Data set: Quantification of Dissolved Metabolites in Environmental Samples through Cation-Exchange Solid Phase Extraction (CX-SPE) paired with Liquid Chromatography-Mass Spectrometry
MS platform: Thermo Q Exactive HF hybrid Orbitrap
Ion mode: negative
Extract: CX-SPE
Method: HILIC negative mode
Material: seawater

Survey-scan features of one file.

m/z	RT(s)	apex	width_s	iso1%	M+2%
139.937	51	4.1e4	55	-	-
93.018	52	8.7e4	3	-	-
61.998	53	7.7e4	46	-	-
76.003	53	7.6e4	24	-	-
227.385	53	4.9e4	6	-	-
212.131	54	9.7e4	10	-	-
175.099	54	5.2e4	13	-	-
137.083	54	5.2e4	8	-	-
126.030	54	5.0e4	22	-	-
393.010	54	3.7e4	75	-	-
123.067	55	3.2e5	5	-	-
173.083	55	3.0e5	12	-	-
202.074	55	1.9e5	6	-	-
161.046	55	1.8e5	7	-	-
111.019	55	1.7e5	15	-	-
104.024	55	1.6e5	5	-	-
79.029	55	1.2e5	16	-	-
152.046	55	8.5e4	15	-	-
187.073	55	8.4e4	12	-	-
193.073	55	7.9e4	19	-	-
178.073	55	7.9e4	13	-	-
138.030	55	7.7e4	12	-	-
61.027	55	7.2e4	47	-	-
176.057	55	6.4e4	23	-	-
158.035	55	6.1e4	12	-	-
170.101	55	5.4e4	49	-	-
172.051	55	5.1e4	12	-	-
199.098	55	5.0e4	41	-	-
97.003	55	4.9e4	10	-	-
126.066	55	4.6e4	13	-	-
173.058	55	4.5e4	5	-	-
141.066	55	4.4e4	9	-	-
220.084	55	4.1e4	8	-	-
160.088	55	4.0e4	22	-	-
162.067	56	3.3e5	11	-	-
162.078	56	3.3e5	8	-	-
138.067	56	3.3e5	14	-	-
189.078	56	3.2e5	5	-	-
116.025	56	3.1e5	9	-	-
149.046	56	3.0e5	6	-	-
